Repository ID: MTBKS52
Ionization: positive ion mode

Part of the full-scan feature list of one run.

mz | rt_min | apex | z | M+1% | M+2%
189.089 | 5.01 | 3.1e1 | - | - | -
546.124 | 5.01 | 2.5e1 | - | - | -
112.015 | 5.01 | 1.9e1 | - | - | -
594.272 | 5.02 | 6.6e1 | - | - | -
565.148 | 5.03 | 2.2e1 | - | - | -
209.158 | 5.03 | 1.9e1 | - | - | -
701.173 | 5.04 | 5.5e1 | - | - | -
638.179 | 5.04 | 3.9e1 | - | - | -
534.206 | 5.04 | 2.2e1 | - | - | -
706.279 | 5.05 | 5.0e1 | - | - | -
656.183 | 5.05 | 2.6e1 | - | - | -
128.950 | 5.06 | 4.8e1 | - | - | -
131.083 | 5.06 | 1.4e1 | - | - | -
112.958 | 5.06 | 1.4e1 | - | - | -
596.154 | 5.07 | 3.0e1 | - | - | -
201.009 | 5.07 | 2.1e1 | - | - | -
115.968 | 5.08 | 2.2e1 | - | - | -
689.202 | 5.08 | 1.8e1 | - | - | -
154.997 | 5.09 | 2.8e1 | - | - | -
102.091 | 5.09 | 2.6e1 | - | - | -
289.091 | 5.10 | 1.7e1 | - | - | -
447.181 | 5.11 | 4.3e1 | - | - | -
127.039 | 5.11 | 3.1e1 | - | - | -
112.016 | 5.12 | 2.7e1 | - | - | -
794.136 | 5.13 | 1.9e1 | - | - | -
565.167 | 5.13 | 1.4e1 | - | - | -
552.252 | 5.14 | 4.2e1 | - | - | -
186.957 | 5.15 | 3.9e1 | - | - | -
111.981 | 5.16 | 1.9e1 | - | - | -
493.143 | 5.16 | 1.3e1 | - | - | -
336.184 | 5.17 | 2.7e1 | - | - | -
110.018 | 5.17 | 1.9e1 | - | - | -
115.962 | 5.17 | 1.8e1 | - | - | -
503.184 | 5.19 | 5.9e1 | - | - | -
655.183 | 5.20 | 2.5e1 | - | - | -
169.977 | 5.22 | 1.6e1 | - | - | -
331.079 | 5.23 | 3.8e1 | - | - | -
550.240 | 5.23 | 3.0e1 | - | - | -
123.046 | 5.24 | 2.3e1 | - | - | -
154.998 | 5.26 | 3.1e1 | - | - | -
898.123 | 5.28 | 2.0e1 | - | - | -
1532.288 | 5.29 | 4.3e1 | - | - | -
1007.233 | 5.29 | 1.9e1 | - | - | -
451.991 | 5.29 | 1.7e1 | - | - | -
867.247 | 5.29 | 1.3e1 | - | - | -
493.657 | 5.30 | 2.8e1 | - | - | -
332.085 | 5.30 | 2.5e1 | - | - | -
984.265 | 5.30 | 2.0e1 | - | - | -
831.188 | 5.30 | 2.0e1 | - | - | -
522.256 | 5.31 | 5.3e1 | - | - | -
633.077 | 5.31 | 2.4e1 | - | - | -
509.122 | 5.31 | 1.7e1 | - | - | -
215.185 | 5.32 | 4.1e1 | - | - | -
771.219 | 5.32 | 2.6e1 | - | - | -
708.091 | 5.32 | 1.3e1 | - | - | -
469.039 | 5.33 | 2.0e1 | - | - | -
182.987 | 5.34 | 2.5e1 | - | - | -
799.169 | 5.34 | 2.1e1 | - | - | -
845.202 | 5.34 | 6.7e1 | - | - | -
424.112 | 5.35 | 3.8e1 | - | - | -
195.139 | 5.36 | 6.1e1 | - | - | -
149.132 | 5.36 | 3.3e1 | - | - | -
829.196 | 5.37 | 1.7e1 | - | - | -
741.209 | 5.38 | 2.0e1 | - | - | -
110.020 | 5.38 | 1.9e1 | - | - | -
128.949 | 5.39 | 5.2e1 | - | - | -
494.139 | 5.39 | 6.3e1 | - | - | -
835.265 | 5.39 | 6.2e1 | - | - | -
836.256 | 5.39 | 3.6e1 | - | - | -
771.201 | 5.39 | 2.2e1 | - | - | -
520.227 | 5.40 | 5.6e1 | - | - | -
520.235 | 5.41 | 5.5e1 | - | - | -
186.958 | 5.42 | 4.2e1 | - | - | -
111.519 | 5.42 | 1.4e1 | - | - | -
111.983 | 5.45 | 2.4e1 | - | - | -
491.119 | 5.46 | 3.7e1 | - | - | -
112.016 | 5.47 | 2.7e1 | - | - | -
628.241 | 5.48 | 4.1e1 | - | - | -
110.016 | 5.48 | 2.0e1 | - | - | -
182.981 | 5.49 | 2.6e1 | - | - | -
100.508 | 5.49 | 1.5e1 | - | - | -
155.000 | 5.50 | 3.8e1 | - | - | -
102.095 | 5.51 | 2.5e1 | - | - | -
718.216 | 5.52 | 3.7e1 | - | - | -
1455.459 | 5.52 | 2.3e1 | - | - | -
747.182 | 5.52 | 2.1e1 | - | - | -
964.270 | 5.52 | 1.9e1 | - | - | -
790.141 | 5.53 | 5.2e1 | 1 | 59 | -
963.290 | 5.53 | 3.1e1 | - | - | -
514.147 | 5.54 | 6.9e1 | - | - | -
764.686 | 5.54 | 4.4e1 | - | - | -
177.055 | 5.54 | 4.1e1 | - | - | -
775.186 | 5.54 | 3.6e1 | - | - | -
760.221 | 5.54 | 3.6e1 | - | - | -
714.207 | 5.54 | 3.1e1 | - | - | -
397.080 | 5.54 | 2.9e1 | - | - | -
285.173 | 5.55 | 2.0e1 | - | - | -
835.262 | 5.56 | 5.7e1 | - | - | -
836.277 | 5.56 | 2.9e1 | - | - | -
127.041 | 5.56 | 1.5e1 | - | - | -
